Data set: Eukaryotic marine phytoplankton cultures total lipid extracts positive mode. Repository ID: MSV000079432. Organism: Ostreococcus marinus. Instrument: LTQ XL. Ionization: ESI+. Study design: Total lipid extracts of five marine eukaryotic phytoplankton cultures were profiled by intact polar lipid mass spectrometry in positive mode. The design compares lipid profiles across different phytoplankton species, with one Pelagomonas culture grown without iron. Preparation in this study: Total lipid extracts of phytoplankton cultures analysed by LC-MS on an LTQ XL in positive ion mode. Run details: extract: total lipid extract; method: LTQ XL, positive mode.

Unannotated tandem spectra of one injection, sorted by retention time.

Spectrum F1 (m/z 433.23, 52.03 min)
S (50-100%): 138.969 176.906
M (10-50%): 194.940 295.210
W (0-10%): 121.006 137.041 148.982 239.213

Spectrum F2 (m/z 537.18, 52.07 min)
S (50-100%): 337.215 457.214
M (10-50%): 338.337 474.255 519.069
W (0-10%): 194.996 201.100 281.111 282.209 335.332 400.859 410.933 458.248 468.131 468.790 473.289 475.238 478.942 503.069 504.120 520.043 521.048

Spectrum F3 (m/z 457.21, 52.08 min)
S (50-100%): 138.985 177.054 303.203
M (10-50%): 155.017 195.037 319.305
W (0-10%): 133.003 139.938 151.107 159.008 163.178 173.081 175.154 193.025 205.232 243.156 245.255 249.096 261.299 263.255 275.065 285.305

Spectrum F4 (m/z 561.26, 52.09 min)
S (50-100%): 361.308 481.224 543.221
M (10-50%): 194.952 212.955 269.158 362.283 482.266 498.320
W (0-10%): 171.124 201.116 203.080 259.287 270.223 287.203 343.351 360.668 492.825 497.391 499.285 542.594 544.315

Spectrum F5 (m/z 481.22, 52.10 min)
S (50-100%): 195.020
M (10-50%): 139.020 269.161
W (0-10%): 145.045 156.964 165.066 171.094 176.990 185.117 196.006 199.024 203.075 213.053 229.094 241.095 249.076 289.002

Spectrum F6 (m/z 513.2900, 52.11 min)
S (50-100%): 313.249 433.214
M (10-50%): 495.172
W (0-10%): 201.020 314.383 434.326 496.198

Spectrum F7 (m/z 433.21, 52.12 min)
S (50-100%): 138.990 176.942
M (10-50%): 195.009
W (0-10%): 137.009 139.841 178.001 239.037 295.302

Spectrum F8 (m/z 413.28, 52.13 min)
S (50-100%): 301.048
M (10-50%): 189.023 302.166
W (0-10%): 170.896 216.989 344.109 344.953 352.862 354.847 395.308

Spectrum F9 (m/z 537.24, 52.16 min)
S (50-100%): 337.253 457.223
M (10-50%): 338.244 458.319 474.261 519.179
W (0-10%): 195.049 201.064 213.022 281.084 282.169 400.771 468.776 473.243 475.400 502.924 503.978 518.202 520.178

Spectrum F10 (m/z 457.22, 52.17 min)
S (50-100%): 139.010 176.932 303.169
M (10-50%): 154.992 194.960 263.256 285.304
W (0-10%): 135.074 145.139 146.960 148.969 150.979 163.103 173.103 175.033 187.063 191.218 201.173 212.881 245.183 247.192 319.292

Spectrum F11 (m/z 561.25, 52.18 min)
S (50-100%): 361.201 481.210 543.205
M (10-50%): 194.970 269.138 362.327 482.278 498.271 499.251
W (0-10%): 171.166 200.961 203.183 213.011 245.159 270.155 287.154 424.800 480.191 492.719 497.198 542.393 544.183

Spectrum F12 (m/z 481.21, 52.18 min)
S (50-100%): 194.983
M (10-50%): 138.917 269.267
W (0-10%): 147.031 155.042 156.902 159.170 169.178 172.916 177.091 185.087 196.039 201.100 213.028 215.119 227.105 249.017 268.195 286.997 325.243 327.251 343.298

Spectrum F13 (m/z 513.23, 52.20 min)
S (50-100%): 313.217 433.222
M (10-50%): 495.160
W (0-10%): 201.018 314.317 434.330

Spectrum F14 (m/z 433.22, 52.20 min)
S (50-100%): 138.998 176.961
M (10-50%): 195.039 295.258
W (0-10%): 136.965 148.924 177.942 239.061

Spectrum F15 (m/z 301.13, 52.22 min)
S (50-100%): 170.942 189.012
M (10-50%): 190.087
W (0-10%): 171.971

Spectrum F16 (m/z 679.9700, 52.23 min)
S (50-100%): 663.259
M (10-50%): 542.658 610.753 612.643 661.339 669.911
W (0-10%): 291.186 479.398 497.260 544.179 544.876 552.725 562.566 611.623 617.184 620.533 622.379 623.246 632.665 633.842 656.014 660.400

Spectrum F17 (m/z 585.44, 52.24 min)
S (50-100%): 385.257 505.269
M (10-50%): 386.255 506.272 522.295 567.169 568.228
W (0-10%): 170.947 185.188 194.977 201.141 211.097 213.070 223.220 251.209 293.251 311.272 371.056 516.621 521.263 523.309 549.323

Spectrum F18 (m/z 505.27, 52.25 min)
S (50-100%): 195.048
M (10-50%): 139.017 155.069 169.118 177.026 182.930 223.003 237.177 248.984 253.174 263.260 293.232
W (0-10%): 144.973 171.059 181.004 185.086 197.173 198.941 203.145 213.032 226.215 227.112

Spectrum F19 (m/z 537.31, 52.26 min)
S (50-100%): 337.284 457.211
M (10-50%): 338.277 458.273 474.290 519.240
W (0-10%): 201.039 281.022 319.221 335.282 336.397 400.757 410.856 420.824 455.359 468.753 473.387 475.289 490.956 502.938 518.571 520.152

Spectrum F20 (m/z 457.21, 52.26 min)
S (50-100%): 138.964 177.057
M (10-50%): 154.963 194.955 263.213 285.235 303.225 319.293
W (0-10%): 135.092 145.086 161.133 163.061 165.084 173.201 175.080 177.973 179.101 191.075 201.125 215.143 245.254 275.312

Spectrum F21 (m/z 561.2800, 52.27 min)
S (50-100%): 361.174 481.273 543.159
M (10-50%): 194.972 212.947 269.170 362.235 482.344 498.228 499.334
W (0-10%): 171.088 201.013 203.123 287.285 343.222 359.197 424.815 480.374 492.711 497.182 542.173 544.233

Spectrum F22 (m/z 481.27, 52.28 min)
S (50-100%): 195.024
M (10-50%): 138.942 213.019 269.157
W (0-10%): 144.982 157.185 171.032 173.210 177.072 184.167 185.069 187.118 196.111 199.059 201.117 203.111 209.138 225.080 237.074 249.111 287.009 327.370

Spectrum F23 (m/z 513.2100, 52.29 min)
S (50-100%): 313.221 433.205
M (10-50%): 495.131
W (0-10%): 200.953 314.371 434.375

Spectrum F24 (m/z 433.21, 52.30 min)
S (50-100%): 138.906 176.981
M (10-50%): 194.920 295.245
W (0-10%): 136.951 149.030 239.210

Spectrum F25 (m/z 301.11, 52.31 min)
S (50-100%): 170.930 188.995
M (10-50%): 189.966
W (0-10%): 153.054 172.066

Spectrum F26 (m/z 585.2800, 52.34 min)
S (50-100%): 385.237 505.212
M (10-50%): 386.254 506.234 522.259 567.179
W (0-10%): 195.042 199.156 201.012 209.145 210.978 213.020 227.066 249.105 269.246 293.289 311.287 468.807 516.658 521.199 523.271 568.193

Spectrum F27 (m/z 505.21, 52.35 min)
S (50-100%): 195.011
M (10-50%): 138.993 155.041 167.101 168.990 176.891 185.160 186.972 197.170 206.975 208.954 249.107
W (0-10%): 143.146 156.986 174.855 182.893 201.177 213.041 225.083 237.079 251.134 281.259

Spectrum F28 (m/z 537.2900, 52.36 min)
S (50-100%): 337.210 457.271
M (10-50%): 338.322 458.286 474.260 519.287
W (0-10%): 201.037 281.089 282.225 319.321 335.251 400.791 410.500 420.870 455.293 456.401 468.736 473.263 475.312 502.975 518.585 520.263

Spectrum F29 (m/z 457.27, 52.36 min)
S (50-100%): 138.884 177.034
M (10-50%): 155.018 195.005 245.170 263.270 303.184 319.219
W (0-10%): 135.157 136.898 149.105 163.201 173.058 175.144 177.976 203.128 212.973 215.189 219.124 285.188 301.266 304.318

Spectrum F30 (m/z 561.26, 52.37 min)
S (50-100%): 361.278 481.252
M (10-50%): 194.983 269.211 362.279 480.389 482.332 497.347 498.243 542.643 543.243
W (0-10%): 171.127 185.112 200.982 203.176 212.996 287.189 359.177 360.163 424.797 499.193 544.247

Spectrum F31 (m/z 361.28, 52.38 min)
S (50-100%): 269.263
M (10-50%): 119.053 121.100 131.046 133.042 147.062 159.162 161.133 170.964 173.023 174.960 185.035 187.147 197.073 199.151 201.161 203.213 227.147 270.228 271.295 287.183 343.311

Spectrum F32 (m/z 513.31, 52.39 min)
S (50-100%): 313.245 433.241
M (10-50%): 495.125
W (0-10%): 201.076 314.337 434.239 496.235

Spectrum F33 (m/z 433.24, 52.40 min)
S (50-100%): 138.929 176.978
M (10-50%): 195.017 295.275
W (0-10%): 136.984 140.011 148.865 178.085

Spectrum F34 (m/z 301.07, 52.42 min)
S (50-100%): 170.944 188.993
M (10-50%): 190.001
W (0-10%): 153.069 172.000 187.841 262.149

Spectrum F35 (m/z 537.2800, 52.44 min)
S (50-100%): 337.272 457.176
M (10-50%): 338.290 458.326 474.255 519.221
W (0-10%): 195.068 200.986 281.029 319.245 335.240 336.210 400.803 410.713 420.710 455.416 468.685 473.282 475.271 502.996 518.325 520.259

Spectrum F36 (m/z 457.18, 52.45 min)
S (50-100%): 138.998 177.026 194.962
M (10-50%): 154.925 245.170 303.356 319.300
W (0-10%): 131.062 135.163 145.009 146.944 148.991 159.068 161.175 173.138 187.200 189.102 205.065 215.152 243.257 244.149 263.214

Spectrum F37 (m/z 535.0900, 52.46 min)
S (50-100%): 473.204
M (10-50%): 335.250 455.221
W (0-10%): 195.003 201.018 243.249 281.048 333.137 334.221 336.261 398.766 408.835 454.301 456.356 466.676 502.721 516.438 517.277 518.416

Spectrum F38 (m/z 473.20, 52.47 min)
S (50-100%): 160.911 313.325
M (10-50%): 415.281
W (0-10%): 135.049 234.845 311.254 335.273 414.231 455.411

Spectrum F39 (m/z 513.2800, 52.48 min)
S (50-100%): 313.248 433.216
M (10-50%): 495.133
W (0-10%): 201.021 314.370 434.238 496.214

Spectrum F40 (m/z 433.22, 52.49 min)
S (50-100%): 138.937 176.933
M (10-50%): 195.037 295.281
W (0-10%): 121.039 137.002 149.062 177.913 239.258

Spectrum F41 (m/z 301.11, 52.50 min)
S (50-100%): 170.902 188.978
M (10-50%): 190.087
W (0-10%): 171.995

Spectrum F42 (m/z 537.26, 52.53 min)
S (50-100%): 337.255 457.268
M (10-50%): 338.229 458.262 474.287 519.094
W (0-10%): 195.080 200.991 213.063 281.075 319.068 335.185 336.361 400.859 455.456 456.396 468.719 473.406 475.239 502.904 503.972 520.169

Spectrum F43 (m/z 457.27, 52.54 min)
S (50-100%): 139.009 177.070 194.934
M (10-50%): 154.995 245.244 263.133 303.301 319.129
W (0-10%): 135.178 149.191 159.011 160.960 163.116 173.148 189.161 191.118 201.140 203.227 213.106 275.235 285.295 302.240

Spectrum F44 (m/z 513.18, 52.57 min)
S (50-100%): 313.218 433.201
M (10-50%): 495.142
W (0-10%): 201.038 314.298 434.129

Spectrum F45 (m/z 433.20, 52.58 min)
S (50-100%): 138.982 176.918
M (10-50%): 194.924 295.276
W (0-10%): 120.979 136.973 148.855 155.002 239.259

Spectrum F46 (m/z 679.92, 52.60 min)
S (50-100%): 663.404
M (10-50%): 542.727 594.622 610.654 612.502 622.806 661.168 662.300
W (0-10%): 413.289 479.406 485.009 543.518 544.695 560.715 562.669 611.679 617.139 620.930 621.894 656.781 660.004 669.567

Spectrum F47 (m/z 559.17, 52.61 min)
S (50-100%): 479.205 497.251
M (10-50%): 195.044 267.161 359.163 496.575 541.123
W (0-10%): 183.122 185.075 199.174 201.077 213.007 285.169 360.240 422.832 442.767 480.233 489.990 490.841 495.533 511.935 542.237

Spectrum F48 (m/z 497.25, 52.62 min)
S (50-100%): 161.006 439.301
M (10-50%): 337.165 359.415
W (0-10%): 147.175 149.173 177.118 203.162 216.794 225.059 234.963 285.104 438.061 479.343

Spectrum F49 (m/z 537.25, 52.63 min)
S (50-100%): 337.282 457.273
M (10-50%): 458.250 474.207 519.198
W (0-10%): 195.078 200.977 281.071 282.143 319.270 335.237 338.324 400.787 455.262 468.765 473.180 475.229 478.844 502.886 503.953 518.420 520.174

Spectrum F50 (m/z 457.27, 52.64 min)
S (50-100%): 138.985 176.990 194.957 303.283
M (10-50%): 154.989 245.291 263.150 319.285
W (0-10%): 137.004 149.098 159.054 161.152 175.153 178.064 187.022 193.073 195.985 215.184 244.154 261.231 285.262 304.328

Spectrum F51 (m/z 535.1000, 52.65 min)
S (50-100%): 455.180 473.307
M (10-50%): 335.127 517.205
W (0-10%): 195.080 201.028 243.182 281.082 317.283 333.188 336.308 398.866 408.872 453.328 454.233 456.292 466.900 472.209 516.386 518.197 518.969 525.124

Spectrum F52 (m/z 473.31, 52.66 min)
S (50-100%): 160.977
M (10-50%): 313.354 415.218
W (0-10%): 163.139 177.028 353.379 360.094 416.805 455.227

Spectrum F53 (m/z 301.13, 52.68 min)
S (50-100%): 170.890 189.017
M (10-50%): 172.002
W (0-10%): 152.922 190.051

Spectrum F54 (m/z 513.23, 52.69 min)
S (50-100%): 313.251 433.288
M (10-50%): 495.170
W (0-10%): 201.098 314.292 432.416 434.279 444.890 496.309

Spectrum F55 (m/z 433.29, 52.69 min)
S (50-100%): 138.941 176.967
M (10-50%): 195.043 295.178
W (0-10%): 120.963 137.040 140.115 148.917 177.998 196.196 239.099

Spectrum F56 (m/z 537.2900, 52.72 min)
S (50-100%): 337.301 457.280
M (10-50%): 338.231 456.261 458.356 474.233 519.186
W (0-10%): 195.051 200.894 213.103 281.031 282.101 319.335 335.241 400.713 455.276 468.718 473.259 475.232 503.026 518.289 520.140

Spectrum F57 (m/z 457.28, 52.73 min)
S (50-100%): 138.943 176.950 195.074 303.207
M (10-50%): 155.051 244.219 245.145 285.358 319.354
W (0-10%): 135.106 145.094 149.032 161.174 177.944 196.160 199.083 202.981 213.055 215.128 229.203 243.143 263.268

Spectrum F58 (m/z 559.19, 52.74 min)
S (50-100%): 359.226 479.216 497.211
M (10-50%): 194.980 267.223 496.395 541.129
W (0-10%): 185.082 187.137 201.050 211.082 213.025 285.223 360.318 422.846 480.295 490.652 495.178 499.869 511.896 513.069 542.193

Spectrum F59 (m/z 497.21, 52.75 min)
S (50-100%): 160.966
M (10-50%): 337.361 438.341 439.293
W (0-10%): 161.977 163.010 172.970 176.962 217.128 245.214 296.198 301.347 359.280 373.035 382.089 479.312

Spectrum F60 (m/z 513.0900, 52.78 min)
S (50-100%): 313.190 433.187
M (10-50%): 495.079
W (0-10%): 201.008 311.260 431.190 444.809
